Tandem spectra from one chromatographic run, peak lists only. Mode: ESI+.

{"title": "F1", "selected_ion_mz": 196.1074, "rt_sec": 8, "mz": [54.9404, 69.9610, 71.9425, 73.0313, 84.0738, 112.0505, 113.9513, 113.9832, 154.0975, 154.9761, 161.1022, 179.0938, 179.1063, 196.1112], "abundance": [3, 5, 10, 5, 6, 24, 100, 6, 28, 82, 4, 11, 10, 28]}

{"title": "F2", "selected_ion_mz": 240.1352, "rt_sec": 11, "mz": [84.0779, 85.0370, 98.9718, 127.0810, 139.0802, 149.0160, 153.0982, 155.1100, 156.0681, 180.9727, 195.1162, 198.0786, 198.1169, 223.1030], "abundance": [7, 44, 4, 100, 4, 7, 4, 5, 4, 16, 10, 16, 10, 11]}

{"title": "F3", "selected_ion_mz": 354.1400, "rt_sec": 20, "mz": [59.0493, 131.0283, 189.0676, 247.1070, 265.1175, 337.0984], "abundance": [7, 100, 10, 31, 4, 10]}

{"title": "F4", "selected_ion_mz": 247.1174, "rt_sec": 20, "mz": [88.0743, 130.0633, 131.0262, 131.0343, 142.0641, 146.0536, 170.0556, 187.0686, 188.0600, 188.0858, 212.1301, 229.0684, 230.1002, 230.1396], "abundance": [39, 30, 29, 27, 25, 74, 31, 93, 63, 86, 38, 24, 55, 100]}

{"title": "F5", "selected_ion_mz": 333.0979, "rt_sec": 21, "mz": [135.0007, 179.0630, 199.1252, 226.0744, 241.0998, 251.0554, 255.1122, 272.0797, 273.1177, 275.0721, 283.1048, 301.1186, 315.1285, 333.0978], "abundance": [9, 9, 6, 6, 10, 7, 30, 8, 13, 10, 29, 37, 9, 100]}

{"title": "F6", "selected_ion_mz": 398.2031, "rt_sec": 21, "mz": [131.0312, 152.0739, 176.0620, 218.0149, 234.0530, 256.0095, 315.9771, 315.9884, 316.0604, 316.1499, 321.1308, 338.0127, 362.1129, 380.1005], "abundance": [57, 52, 73, 66, 50, 75, 63, 50, 70, 100, 42, 94, 54, 46]}

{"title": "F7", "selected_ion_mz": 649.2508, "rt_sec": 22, "mz": [186.9944, 262.9235, 284.9717, 299.1396, 301.1202, 427.1599, 439.0732, 484.8885, 485.0579, 485.1600, 508.9399, 531.2282, 566.9976, 649.2524], "abundance": [5, 5, 6, 20, 6, 6, 5, 7, 6, 7, 5, 9, 7, 100]}

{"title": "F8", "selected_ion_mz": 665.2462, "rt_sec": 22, "mz": [268.9991, 284.9729, 315.1328, 333.1121, 433.0098, 443.1467, 500.8658, 500.9963, 515.0024, 529.2085, 587.2177, 605.2318, 647.2372, 665.2477], "abundance": [14, 8, 14, 6, 6, 7, 6, 12, 5, 10, 6, 15, 19, 100]}

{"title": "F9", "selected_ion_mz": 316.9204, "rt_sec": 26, "mz": [107.0842, 135.0807, 136.9398, 196.9508, 202.0884, 218.9442, 224.0914, 234.9161, 256.9687, 283.1096, 285.1301, 299.1395, 300.1549, 316.9197], "abundance": [10, 15, 100, 32, 62, 48, 23, 26, 19, 10, 12, 51, 33, 49]}

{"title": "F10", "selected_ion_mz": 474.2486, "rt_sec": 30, "mz": [59.0631, 70.0677, 88.0770, 88.1133, 105.0709, 267.1244, 387.1805, 415.2089, 474.2540], "abundance": [2, 1, 27, 13, 2, 1, 10, 1, 100]}

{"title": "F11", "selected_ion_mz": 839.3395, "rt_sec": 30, "mz": [425.1369, 453.1682, 839.3419], "abundance": [47, 100, 18]}

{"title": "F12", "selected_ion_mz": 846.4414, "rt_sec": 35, "mz": [119.0853, 135.0802, 281.1382, 295.1177, 397.2014, 415.2104, 432.2368, 846.4404], "abundance": [14, 6, 14, 5, 5, 100, 51, 18]}

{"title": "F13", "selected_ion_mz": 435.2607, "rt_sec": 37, "mz": [119.0853, 120.0883, 121.0925, 135.0797, 136.0826, 137.0857, 183.0409, 229.0021, 283.1425, 284.1469, 417.2184, 418.2213], "abundance": [25, 25, 6, 7, 8, 4, 3, 7, 4, 4, 4, 100]}

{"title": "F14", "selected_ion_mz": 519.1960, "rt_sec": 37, "mz": [437.1926, 453.1642, 459.1767, 519.1942], "abundance": [100, 4, 5, 20]}

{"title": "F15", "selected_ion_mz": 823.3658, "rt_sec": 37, "mz": [409.1620, 437.1929, 823.3693], "abundance": [16, 100, 34]}

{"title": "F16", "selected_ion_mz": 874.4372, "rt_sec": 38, "mz": [119.0862, 415.2113, 432.2389, 443.2061, 460.2678, 874.4481], "abundance": [6, 33, 6, 14, 100, 11]}

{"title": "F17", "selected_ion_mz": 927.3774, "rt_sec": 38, "mz": [453.1587, 513.1800, 867.3626, 927.3812], "abundance": [7, 100, 17, 48]}

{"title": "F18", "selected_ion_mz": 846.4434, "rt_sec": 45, "mz": [119.0858, 135.0805, 281.1382, 415.2103, 432.2371, 846.4399], "abundance": [10, 4, 9, 100, 26, 12]}

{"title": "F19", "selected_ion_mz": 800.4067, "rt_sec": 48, "mz": [119.0855, 135.0804, 281.1390, 313.1221, 369.1828, 386.2090, 415.2113, 432.2384], "abundance": [10, 3, 7, 13, 64, 35, 100, 22]}

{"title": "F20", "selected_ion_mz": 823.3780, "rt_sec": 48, "mz": [409.1733, 437.1947, 823.3779], "abundance": [27, 100, 50]}

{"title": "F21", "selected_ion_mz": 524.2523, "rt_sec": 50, "mz": [331.1306, 377.0909, 387.1938, 395.1014, 433.1528, 451.1649, 507.2268, 524.2571], "abundance": [11, 5, 7, 19, 8, 100, 7, 20]}

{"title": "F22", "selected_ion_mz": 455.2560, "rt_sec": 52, "mz": [59.0634, 100.1141, 119.0856, 120.0902, 151.0732, 239.1481, 303.1558, 304.1619, 335.1920, 356.2130, 384.2991, 438.2361, 438.3534, 455.2537], "abundance": [19, 2, 10, 5, 2, 2, 2, 3, 2, 1, 2, 20, 3, 100]}

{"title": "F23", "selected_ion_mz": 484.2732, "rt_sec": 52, "mz": [83.0872, 88.0760, 88.1140, 100.1134, 119.0850, 133.0650, 251.1274, 385.2033, 397.2002, 403.3575, 413.3407, 431.3535, 449.3620, 467.3695], "abundance": [9, 20, 27, 100, 4, 25, 37, 8, 4, 9, 7, 15, 14, 13]}

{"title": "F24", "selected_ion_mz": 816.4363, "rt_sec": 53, "mz": [119.0858, 133.0647, 251.1272, 281.1386, 385.2019, 402.2265, 415.2111, 419.1976, 432.2354, 616.1809, 816.4293], "abundance": [9, 13, 56, 7, 45, 34, 100, 3, 33, 7, 40]}

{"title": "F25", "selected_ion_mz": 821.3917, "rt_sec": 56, "mz": [407.1812, 437.1931, 821.3846], "abundance": [100, 75, 42]}

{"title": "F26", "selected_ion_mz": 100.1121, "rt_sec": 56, "mz": [53.0417, 55.0580, 83.0876, 100.1141], "abundance": [4, 100, 71, 56]}

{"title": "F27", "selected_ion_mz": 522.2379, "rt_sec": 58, "mz": [105.0705, 260.9929, 337.0240, 393.0862, 449.1471, 505.2202, 522.2401], "abundance": [4, 4, 10, 36, 100, 27, 27]}

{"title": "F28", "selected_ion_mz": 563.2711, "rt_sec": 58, "mz": [59.0622, 355.1382, 420.2070, 459.1670, 464.2818, 483.4033, 503.1107, 503.2075, 503.3055, 505.3101, 514.8718, 519.2139, 546.3694, 563.2702], "abundance": [10, 1, 2, 1, 1, 3, 3, 1, 10, 1, 1, 1, 1, 100]}

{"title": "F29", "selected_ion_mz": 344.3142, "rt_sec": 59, "mz": [98.9846, 100.1115, 153.0724, 163.0741, 164.0759, 174.9933, 215.0253, 251.0018, 309.2740, 327.0079, 327.0783, 327.2004, 327.2129, 344.3174], "abundance": [12, 5, 4, 7, 4, 9, 6, 4, 4, 25, 100, 6, 4, 25]}

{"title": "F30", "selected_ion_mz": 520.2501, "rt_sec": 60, "mz": [217.0972, 447.1713, 503.2308], "abundance": [6, 8, 100]}

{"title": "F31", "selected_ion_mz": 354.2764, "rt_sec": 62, "mz": [88.0759, 88.1127, 98.9842, 211.1087, 267.1721, 354.2763], "abundance": [5, 100, 5, 3, 11, 42]}

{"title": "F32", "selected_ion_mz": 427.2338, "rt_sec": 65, "mz": [59.0636, 88.1126, 100.1133, 101.1158, 119.0885, 262.9791, 274.1515, 286.2475, 345.2240, 367.0032, 367.1494, 374.2785, 395.1931, 427.2378], "abundance": [29, 6, 6, 3, 4, 2, 2, 2, 2, 2, 3, 1, 3, 100]}

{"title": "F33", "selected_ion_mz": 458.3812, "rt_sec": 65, "mz": [119.0844, 133.0659, 161.1299, 338.2094, 377.3395, 387.3256, 405.3386, 413.1838, 423.3456, 441.2238, 441.2654, 441.3594, 449.8090, 458.3806], "abundance": [48, 8, 10, 23, 44, 27, 37, 9, 23, 100, 8, 43, 10, 24]}

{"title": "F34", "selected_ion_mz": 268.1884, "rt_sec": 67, "mz": [80.9750, 98.9848, 155.0461, 156.0497, 211.1093, 212.1120], "abundance": [6, 100, 15, 8, 7, 14]}

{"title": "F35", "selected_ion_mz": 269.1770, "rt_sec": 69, "mz": [82.9777, 98.9849, 100.9891, 126.0214, 142.0437, 152.1133, 155.0464, 156.0506, 157.0514, 192.1829, 212.1134, 213.1152, 252.2077, 269.1789], "abundance": [6, 98, 100, 7, 6, 5, 13, 15, 31, 7, 17, 41, 5, 84]}

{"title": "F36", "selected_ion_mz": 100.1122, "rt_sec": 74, "mz": [53.0417, 55.0576, 83.0873, 100.1138], "abundance": [5, 100, 74, 56]}

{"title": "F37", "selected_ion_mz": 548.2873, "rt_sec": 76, "mz": [100.1131, 184.0732, 243.0176, 417.1568, 449.1865, 487.2245, 505.2348, 531.1819, 548.2864], "abundance": [10, 46, 17, 6, 100, 5, 22, 3, 85]}

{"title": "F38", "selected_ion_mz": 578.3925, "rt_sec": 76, "mz": [184.0728, 502.3307, 520.3398, 578.3921], "abundance": [16, 7, 100, 13]}

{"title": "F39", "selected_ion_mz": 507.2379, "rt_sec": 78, "mz": [59.0629, 366.2729, 406.2502, 414.7603, 425.2074, 445.3284, 447.1799, 447.1946, 449.1505, 489.4132, 490.2144, 490.2504, 490.3644, 507.2384], "abundance": [16, 5, 3, 3, 5, 2, 3, 2, 1, 4, 1, 2, 1, 100]}

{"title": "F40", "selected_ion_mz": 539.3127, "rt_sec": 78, "mz": [104.1071, 319.1930, 455.1879, 468.3928, 479.2997, 499.2164, 502.3263, 503.4142, 504.4116, 509.7815, 521.4240, 522.4200, 537.5906, 539.3118], "abundance": [8, 4, 9, 2, 2, 2, 11, 7, 6, 4, 11, 5, 2, 100]}

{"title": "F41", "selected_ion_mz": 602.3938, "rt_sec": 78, "mz": [184.0728, 526.3306, 544.3401, 602.3899], "abundance": [11, 6, 100, 16]}

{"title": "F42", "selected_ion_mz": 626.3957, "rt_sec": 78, "mz": [113.0961, 184.0733, 527.2979, 550.3300, 568.3382, 626.4001], "abundance": [5, 8, 5, 6, 100, 32]}

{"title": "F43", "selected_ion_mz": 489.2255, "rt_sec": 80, "mz": [59.0632, 105.0714, 119.0850, 133.0671, 250.1166, 310.1759, 369.1711, 416.2194, 431.1823, 433.1493, 436.3816, 472.2792, 472.3786, 489.2300], "abundance": [23, 3, 3, 2, 2, 4, 3, 7, 1, 2, 2, 9, 3, 100]}

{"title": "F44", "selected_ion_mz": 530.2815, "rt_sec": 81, "mz": [83.0866, 100.1129, 263.2371, 279.2320, 281.2484, 299.2574, 317.2701, 389.2694, 431.1736, 471.2501, 477.3942, 479.1863, 513.4149, 530.2829], "abundance": [1, 24, 1, 1, 5, 1, 2, 23, 6, 2, 1, 2, 2, 100]}

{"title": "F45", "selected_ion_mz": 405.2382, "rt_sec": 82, "mz": [129.0184, 130.0224, 131.0225, 139.0017, 157.0124, 185.0819, 186.0844, 187.0868, 261.1600, 275.1033, 330.1645, 331.1649, 363.2303, 405.2388], "abundance": [54, 24, 25, 27, 21, 44, 40, 41, 30, 24, 21, 66, 33, 100]}

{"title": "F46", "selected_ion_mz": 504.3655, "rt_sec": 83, "mz": [83.0869, 84.0909, 100.1132, 101.1156, 102.1282, 363.2835, 403.2396, 405.2409, 431.1335, 445.2350, 486.2905, 487.1939, 487.3559, 502.7509], "abundance": [7, 3, 100, 46, 67, 11, 4, 8, 5, 14, 8, 8, 3, 3]}

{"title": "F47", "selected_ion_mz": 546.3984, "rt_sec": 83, "mz": [100.1126, 104.1082, 133.0870, 184.0735, 185.0766, 186.0792, 247.2066, 291.2319, 317.1769, 318.1823, 403.2345, 485.1930, 528.3391, 529.3763], "abundance": [11, 5, 5, 100, 7, 4, 3, 6, 6, 8, 10, 3, 18, 42]}

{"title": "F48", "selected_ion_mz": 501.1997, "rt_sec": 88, "mz": [99.0921, 223.0278, 225.0419, 255.0916, 269.0320, 283.0530, 283.0856, 297.0980, 357.1596, 399.1683, 441.1815, 458.2246, 459.1859, 501.2027], "abundance": [4, 10, 4, 3, 4, 5, 12, 14, 14, 5, 6, 5, 50, 100]}

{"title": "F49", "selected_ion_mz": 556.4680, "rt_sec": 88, "mz": [89.0606, 133.0860, 177.1118, 221.1381, 283.1740, 327.2021, 371.2267, 379.2817, 391.3543, 467.3871, 485.3989, 503.4075, 521.4194, 539.4237], "abundance": [10, 22, 14, 4, 4, 4, 100, 3, 6, 3, 4, 16, 54, 32]}

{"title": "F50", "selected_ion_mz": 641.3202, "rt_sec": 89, "mz": [83.0854, 100.1135, 238.1193, 238.1525, 239.1205, 239.1494, 425.2178, 496.3406, 527.3145, 542.2236, 581.3051, 581.3444, 583.2400, 624.2478], "abundance": [13, 100, 13, 25, 11, 26, 28, 12, 17, 21, 32, 12, 34, 15]}

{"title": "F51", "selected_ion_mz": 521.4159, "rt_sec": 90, "mz": [104.1076, 105.1111, 184.0734, 185.0775, 338.2768, 375.3587, 391.3528, 457.3930, 462.2606, 467.3858, 485.3998, 503.3298, 503.4084, 521.4171], "abundance": [17, 6, 83, 21, 5, 7, 6, 5, 11, 8, 6, 36, 18, 100]}

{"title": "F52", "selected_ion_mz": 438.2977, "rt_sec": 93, "mz": [83.0866, 100.1130, 133.0859, 189.1280, 239.1490, 277.2040, 339.1974, 361.3095, 375.3254, 385.3091, 403.3180, 421.3445, 438.3005], "abundance": [5, 54, 2, 4, 7, 3, 3, 2, 2, 5, 7, 12, 100]}

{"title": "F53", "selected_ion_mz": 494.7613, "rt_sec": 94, "mz": [100.1128, 183.0401, 184.0744, 229.0020, 375.1841, 379.1057, 435.1700, 436.1743, 473.2795, 476.3803, 477.2151, 477.2340, 477.3817, 478.2136], "abundance": [21, 25, 35, 65, 44, 14, 100, 29, 15, 18, 60, 18, 15, 18]}

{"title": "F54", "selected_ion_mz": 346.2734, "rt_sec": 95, "mz": [98.9839, 100.1127, 151.0988, 161.1363, 171.1242, 174.9922, 176.9879, 198.0528, 250.9997, 252.9992, 329.0068, 329.1934, 329.2344, 346.2746], "abundance": [11, 2, 3, 3, 4, 5, 4, 2, 5, 7, 29, 4, 4, 100]}

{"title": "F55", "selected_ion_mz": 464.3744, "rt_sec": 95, "mz": [149.0956, 163.1471, 167.1069, 187.1481, 205.1581, 223.1696, 387.3233, 393.3206, 401.3387, 411.3268, 429.3377, 447.1771, 447.3470, 464.3770], "abundance": [10, 16, 10, 15, 21, 100, 13, 9, 15, 37, 36, 17, 88, 99]}

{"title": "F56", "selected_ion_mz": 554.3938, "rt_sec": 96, "mz": [184.0732, 478.3280, 496.3397, 554.3941], "abundance": [13, 8, 100, 13]}

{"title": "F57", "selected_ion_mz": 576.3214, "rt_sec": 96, "mz": [100.1123, 165.0300, 183.0400, 229.0024, 379.1065, 435.1696, 477.2165, 518.3246, 576.3206], "abundance": [11, 4, 12, 32, 11, 100, 90, 3, 92]}

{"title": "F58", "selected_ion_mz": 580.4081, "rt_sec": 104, "mz": [184.0737, 504.3462, 522.3572, 580.4097], "abundance": [10, 6, 100, 17]}

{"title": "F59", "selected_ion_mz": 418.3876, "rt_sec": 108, "mz": [83.0878, 100.1132, 319.1922, 335.1591, 345.1970, 345.2150, 358.1686, 383.3313, 401.2664, 418.3894], "abundance": [7, 55, 13, 2, 3, 3, 3, 3, 2, 100]}

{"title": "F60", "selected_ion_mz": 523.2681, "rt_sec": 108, "mz": [86.0977, 104.1079, 105.1110, 125.0000, 184.0735, 185.0766, 340.2935, 446.2743, 505.3493, 521.6901, 523.2633], "abundance": [4, 22, 6, 6, 100, 28, 6, 3, 60, 4, 3]}

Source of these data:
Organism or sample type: Homo sapiens
Run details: material: plasma; clinical group: scleroderma, high risk, borderline pulmonary pressures; method: reversed-phase LC-MS, positive mode, QTOF; treatment: rest
Study: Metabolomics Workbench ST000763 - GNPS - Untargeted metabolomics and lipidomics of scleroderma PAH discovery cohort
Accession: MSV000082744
